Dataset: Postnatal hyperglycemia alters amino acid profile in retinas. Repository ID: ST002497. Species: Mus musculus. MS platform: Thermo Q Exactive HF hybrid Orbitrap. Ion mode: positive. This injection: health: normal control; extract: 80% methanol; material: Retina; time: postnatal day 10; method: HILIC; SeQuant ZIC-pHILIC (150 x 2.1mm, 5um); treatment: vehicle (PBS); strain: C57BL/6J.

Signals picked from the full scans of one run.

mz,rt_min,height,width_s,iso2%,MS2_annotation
183.0863,10.28,5.6e5,11,-,
148.0603,10.30,2.3e6,11,-,
102.0555,10.30,5.7e5,11,-,
90.0555,10.39,9.6e6,14,-,
205.0680,10.39,4.0e6,17,1,
104.0710,10.46,1.3e7,17,-,
174.0871,10.53,3.1e6,18,-,
241.1292,10.53,7.4e5,17,-,
146.9802,10.58,9.6e5,22,-,
191.1024,10.60,3.2e6,13,-,
234.0767,10.60,6.7e5,26,4,
229.1181,10.60,6.2e5,60,-,
263.0733,10.62,3.3e6,14,1,
144.9821,10.62,2.2e6,23,-,
231.1448,10.72,1.9e6,15,-,
348.0700,10.72,1.6e6,15,-,C10H15N5O7P+
74.0607,10.72,9.5e5,12,-,
164.0291,10.72,4.7e5,12,-,
120.0657,10.74,2.1e7,12,-,
156.0766,10.74,9.9e6,11,-,histidine; C6H9N3O2 [M+H]+
146.1174,10.74,6.0e6,19,-,
102.0554,10.74,2.1e6,11,-,
125.0762,10.74,2.1e6,12,-,
276.1915,10.74,4.4e5,15,-,
132.1041,10.77,1.1e7,8,-,
132.0482,10.77,3.0e6,13,-,
280.0917,10.77,2.4e6,11,-,C8H20NO6P [M+Na]+
110.0717,10.77,6.6e5,11,-,
86.0606,10.77,4.4e5,14,-,
132.1030,10.80,5.8e6,12,-,
258.1098,10.83,2.9e7,17,1,
132.1586,10.83,2.3e6,6,-,
132.0210,10.83,1.1e6,6,-,
132.0929,10.83,6.6e5,12,-,
132.1827,10.85,6.3e5,12,-,
154.0585,10.87,1.5e6,19,-,
131.9709,10.87,6.9e5,22,-,
285.1278,10.87,6.8e5,15,-,
132.1040,10.90,2.3e7,12,-,
114.0665,10.90,6.7e6,26,-,
389.1793,10.90,2.8e6,12,-,
134.0770,10.90,8.2e5,14,-,
132.4945,10.90,5.6e5,21,-,
520.2490,10.90,4.6e5,7,-,
133.0519,10.92,1.0e6,16,-,
263.2218,10.92,4.8e5,14,-,
87.0793,10.92,4.6e5,12,-,
136.0482,10.92,4.4e5,19,-,
131.6596,10.95,7.1e5,18,-,
131.6606,10.95,6.1e5,17,-,
664.1165,10.95,4.4e5,18,-,
132.0765,10.97,2.3e9,26,-,
133.0737,10.97,2.6e7,26,-,
525.2851,10.97,2.0e6,10,-,
264.1432,10.97,1.3e6,16,-,
263.1458,11.00,7.4e7,16,1,
132.0490,11.02,2.4e7,14,-,
131.9938,11.05,3.6e6,18,-,
91.0588,11.05,6.1e5,27,-,
131.8926,11.05,4.6e5,24,-,
132.1043,11.07,2.2e7,10,-,
131.6577,11.07,9.9e5,22,-,
332.5616,11.07,4.9e5,12,-,
115.0505,11.07,4.6e5,22,-,
90.0555,11.12,2.5e7,27,-,
132.1041,11.12,1.8e7,9,-,
132.0492,11.15,1.6e7,5,-,
215.0692,11.17,8.0e5,14,-,
217.1292,11.20,5.3e6,10,-,
129.0661,11.20,1.8e6,10,-,
94.0626,11.20,7.5e5,10,-,
177.0392,11.20,5.3e5,10,-,
156.0766,11.22,1.9e7,14,-,
230.0954,11.22,2.3e6,12,6,Ergothioneine; C9H16N3O2S [M]+
144.9822,11.22,1.2e6,34,-,
261.1440,11.22,8.4e5,9,-,
165.0878,11.24,3.6e6,12,-,
126.0473,11.24,1.8e6,9,-,
110.0716,11.24,1.6e6,12,-,
147.0434,11.27,2.4e6,6,-,
125.9960,11.27,2.1e6,6,-,
147.1078,11.27,2.0e6,8,-,
148.0036,11.27,9.5e5,25,-,
130.0227,11.27,8.9e5,6,-,
190.0706,11.27,8.5e5,11,-,
120.0658,11.30,1.0e6,21,-,
229.1179,11.30,9.3e5,19,-,
110.0273,11.32,8.5e6,16,-,
127.0214,11.32,1.7e6,18,-,
235.0412,11.32,1.0e6,15,-,
126.0220,11.35,2.8e8,19,5,
251.0362,11.35,4.5e7,15,7,
143.0485,11.35,1.5e7,18,3,
167.0483,11.35,1.4e7,18,4,
308.0905,11.35,1.1e7,19,1,
146.0924,11.35,1.1e7,16,-,
376.0507,11.35,7.8e6,15,12,
127.0253,11.35,5.5e6,18,-,
147.0437,11.35,4.5e6,19,-,
501.0657,11.35,4.1e6,12,16,
518.0924,11.35,2.7e6,15,17,
626.0809,11.35,2.6e6,12,22,
393.0773,11.35,1.9e6,15,12,
130.0227,11.35,1.7e6,19,-,
189.1230,11.35,6.1e5,18,-,
643.1074,11.35,5.4e5,12,26,
172.0795,11.35,5.1e5,22,-,
219.0971,11.35,5.1e5,16,-,
485.0705,11.35,5.0e5,14,-,
751.0952,11.35,4.8e5,13,26,
147.1080,11.39,4.8e6,8,-,
126.0479,11.39,2.9e6,12,-,
647.1353,11.39,6.7e5,13,21,
160.1077,11.39,6.1e5,16,-,
522.1203,11.42,2.2e6,13,14,
127.0191,11.42,7.7e5,16,-,
397.1055,11.42,4.9e5,13,-,
433.1054,11.42,4.2e5,18,-,
148.0732,11.45,3.3e6,19,-,
272.0906,11.45,1.0e6,16,-,
108.0117,11.45,7.3e5,22,-,
131.0469,11.45,5.3e5,18,-,
147.0762,11.47,5.0e8,21,1,Glutamine; C5H10N2O3 [M+H]+
130.0499,11.47,2.0e8,21,-,
84.0450,11.47,3.2e7,24,-,
171.0761,11.47,1.0e7,21,-,C7H11N2O3+
101.0714,11.47,4.3e6,18,-,
126.0476,11.47,2.8e6,11,-,
293.1450,11.49,5.6e5,14,-,
85.0484,11.54,1.2e6,24,-,
125.9956,11.54,7.1e5,9,-,
523.1045,11.54,6.7e5,10,-,
273.0746,11.59,2.0e6,12,-,
148.0933,11.62,1.6e6,6,-,
184.0295,11.62,1.3e6,8,-,
148.0286,11.62,1.1e6,10,-,
175.0712,11.62,5.2e5,12,-,
148.0602,11.64,1.8e8,16,1,
176.1028,11.64,1.0e7,14,-,
102.0554,11.64,5.7e6,14,-,
133.0608,11.64,5.6e6,13,-,
154.0741,11.64,1.9e6,8,-,
90.0555,11.64,1.8e6,13,-,
128.0707,11.64,8.4e5,6,-,
74.0971,11.64,8.2e5,47,-,
124.9999,11.64,6.2e5,6,-,
149.0573,11.64,4.7e5,14,-,
148.0274,11.67,1.9e6,13,-,
104.0897,11.67,1.1e6,5,-,
184.2083,11.67,4.8e5,6,-,
176.0553,11.70,7.9e6,15,-,
184.1175,11.70,4.2e6,8,-,
148.0922,11.70,1.6e6,9,-,
158.0446,11.70,1.0e6,17,-,
86.0748,11.72,4.7e5,15,-,
184.0276,11.75,6.1e6,9,-,
104.0517,11.75,3.3e6,12,-,
104.0899,11.75,2.3e6,8,-,
87.0590,11.75,4.5e5,18,-,
184.0730,11.77,6.4e8,18,1,C5H15NO4P+
206.0549,11.77,1.9e6,20,-,
185.0703,11.77,1.6e6,17,-,
125.0000,11.77,1.6e6,15,-,
98.9847,11.77,6.5e5,25,-,
550.2056,11.77,5.1e5,9,-,
104.0709,11.80,2.6e8,18,-,
86.0606,11.80,4.6e7,18,-,
87.0446,11.80,4.4e7,18,-,
367.1387,11.80,3.3e7,12,2,
105.0743,11.80,1.2e7,18,-,
128.0707,11.80,2.1e6,15,-,
427.1059,11.80,1.0e6,15,-,
80.0501,11.80,6.9e5,18,-,
68.0502,11.80,4.8e5,13,-,
69.0342,11.82,3.0e6,18,-,
389.1211,11.82,6.3e5,11,-,
184.2093,11.82,5.8e5,12,-,
184.1638,11.82,4.9e5,16,-,
104.0518,11.85,3.2e6,12,-,
104.0897,11.85,2.4e6,7,-,
184.0305,11.85,8.5e5,15,-,
183.9830,11.85,4.8e5,18,-,
315.1579,11.90,5.1e5,21,-,
168.0435,11.92,5.5e5,15,-,
410.1797,11.92,5.2e5,9,-,
162.0759,11.97,3.2e6,12,-,
152.0487,11.97,1.6e6,12,3,
116.0345,11.97,5.2e5,12,-,
134.0447,12.00,3.3e7,14,1,
227.1135,12.00,1.0e7,11,-,Carnosine; C9H14N4O3 [M+H]+
262.0502,12.00,4.6e6,33,4,
88.0399,12.00,2.9e6,16,-,
139.0551,12.00,8.8e5,12,-,
74.0243,12.00,6.5e5,12,-,
117.0661,12.00,5.0e5,13,-,
76.0399,12.02,2.5e7,14,-,
110.0716,12.02,9.9e5,20,-,
173.0208,12.02,8.0e5,13,-,
428.0364,12.02,7.7e5,16,-,
399.1290,12.02,4.6e5,12,-,
